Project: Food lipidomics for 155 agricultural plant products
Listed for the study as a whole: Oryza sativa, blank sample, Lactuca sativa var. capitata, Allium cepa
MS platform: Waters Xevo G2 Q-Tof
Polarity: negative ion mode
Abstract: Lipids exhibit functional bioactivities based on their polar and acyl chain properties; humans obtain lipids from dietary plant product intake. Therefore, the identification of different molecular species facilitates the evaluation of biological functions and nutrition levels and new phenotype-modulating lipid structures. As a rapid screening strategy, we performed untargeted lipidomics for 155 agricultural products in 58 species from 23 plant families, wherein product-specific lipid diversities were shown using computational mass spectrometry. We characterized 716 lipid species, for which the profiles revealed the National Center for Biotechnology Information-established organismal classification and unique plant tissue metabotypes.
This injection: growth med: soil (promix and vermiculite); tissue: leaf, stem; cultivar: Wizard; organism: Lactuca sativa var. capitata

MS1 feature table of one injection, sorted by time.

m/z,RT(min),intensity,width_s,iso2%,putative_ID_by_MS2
669.453,3.66,7.3e2,8,-,
984.592,3.69,1.3e4,6,-,
769.492,3.69,8.1e2,8,-,
681.447,3.72,7.5e3,8,-,
798.526,3.72,8.2e2,15,-,
836.518,3.75,4.3e3,8,-,
277.219,3.75,2.1e3,8,-,
819.523,3.79,5.4e5,6,-,
822.532,3.79,2.0e4,6,-,
824.543,3.79,1.4e4,14,-,PC 36:5; C44H78NO8P [M+HCOO]-
773.517,3.79,8.4e3,10,-,
1599.057,3.79,1.9e3,6,-,
1491.988,3.79,1.2e3,14,-,
810.498,3.79,9.7e2,8,-,
745.500,3.83,3.4e4,8,-,PG 34:2; C40H75O10P [M-H]-
683.466,3.83,1.9e4,10,-,*OCC(COP(=O)(O)OC)O* with * = 2 chains; 34:3 in total; C38H69O8P [M-H]-
736.492,3.83,1.4e4,10,-,PE 36:5; C41H72NO8P [M-H]-
1521.029,3.83,5.8e3,10,-,
747.509,3.83,4.2e3,10,-,
1493.005,3.83,2.3e3,18,-,
793.512,3.83,1.8e3,8,-,
1511.015,3.83,1.2e3,18,-,
959.594,3.86,8.2e4,6,21,
709.482,3.86,2.0e4,8,-,*OCC(COP(=O)(O)OC)O* with * = 2 chains; 36:4 in total; C40H71O8P [M-H]-
719.488,3.86,9.5e3,6,-,
914.594,3.86,3.8e3,10,-,
1455.990,3.86,2.3e3,12,-,
1429.972,3.86,2.3e3,8,42,
985.609,3.89,1.5e4,6,24,
761.562,3.89,1.2e4,12,-,
714.554,3.89,9.3e3,8,-,C40H77NO9 [M-H]-
777.552,3.89,1.8e3,6,-,
800.545,3.96,3.2e4,8,14,PC 34:3; C42H78NO8P [M+HCOO]-
721.504,3.96,1.3e4,8,-,PG 32:0; C38H75O10P [M-H]-
1498.045,3.96,1.6e3,10,-,
821.541,3.98,6.3e4,8,-,
826.562,3.98,3.1e4,10,14,
712.495,3.98,1.8e4,8,-,PE 34:3; C39H72NO8P [M-H]-
1490.035,3.98,1.3e3,13,-,
775.536,3.98,1.2e3,10,-,
811.511,3.98,1.1e3,12,-,
846.548,3.98,7.9e2,8,-,
685.483,4.02,3.9e4,8,10,C38H70O8P-
738.510,4.02,3.0e4,10,13,PE 36:4; C41H74NO8P [M-H]-
747.518,4.02,1.8e4,8,12,PG 34:1; C40H77O10P [M-H]-
1371.977,4.02,1.4e3,6,-,
862.559,4.02,1.1e3,8,-,
829.556,4.02,1.1e3,10,-,
700.493,4.02,7.9e2,7,-,
961.613,4.08,3.8e4,6,19,
711.500,4.08,4.8e3,11,-,
915.610,4.08,3.0e3,7,-,
776.547,4.08,1.7e3,11,-,
978.594,4.08,1.0e3,4,-,
952.588,4.08,9.2e2,6,-,
659.463,4.08,7.0e2,12,-,
987.625,4.12,7.3e3,5,20,
814.544,4.13,9.5e2,9,-,
802.561,4.15,6.1e4,7,14,
797.542,4.15,1.6e4,4,16,
1560.123,4.15,2.4e3,3,38,
742.541,4.15,1.7e3,13,-,
806.559,4.15,7.7e2,7,-,
817.569,4.15,7.0e2,5,-,
1467.056,4.17,1.7e3,7,-,
661.483,4.19,9.1e2,6,-,
714.509,4.21,4.8e4,8,13,PE 34:2; C39H74NO8P [M-H]-
823.558,4.21,2.1e4,5,18,
1493.067,4.21,4.8e3,5,-,
1472.068,4.21,2.0e3,7,46,
1431.021,4.21,1.7e3,7,-,
813.531,4.21,1.6e3,12,-,
815.534,4.21,9.6e2,8,-,
828.576,4.26,8.6e3,12,20,
1499.083,4.28,7.9e2,10,-,
749.534,4.30,6.9e3,6,-,PG 34:0; C40H79O10P [M-H]-
740.524,4.30,6.1e3,8,-,PE 36:3; C41H76NO8P [M-H]-
687.497,4.30,4.8e3,9,-,
963.629,4.30,4.8e3,4,-,
841.549,4.30,1.1e3,8,-,
839.547,4.33,1.6e3,5,-,
866.568,4.33,1.4e3,8,-,
967.510,4.33,1.3e3,4,-,
745.506,4.33,9.3e2,9,-,
833.518,4.33,8.2e2,3,-,
713.515,4.34,4.1e3,8,-,
180.840,4.34,1.3e3,20,-,
767.548,4.34,1.1e3,4,-,
178.842,4.35,2.3e3,7,-,
176.844,4.35,1.2e3,12,-,
816.556,4.36,4.1e3,5,21,
789.531,4.36,4.0e3,4,51,
728.523,4.38,9.3e2,4,-,
799.558,4.39,1.3e4,4,16,
854.586,4.40,1.3e3,6,-,
989.640,4.41,4.4e3,4,18,
992.536,4.43,1.3e3,8,-,
968.513,4.44,4.4e3,8,31,
951.515,4.45,2.9e5,6,44,
825.572,4.45,4.1e3,6,-,
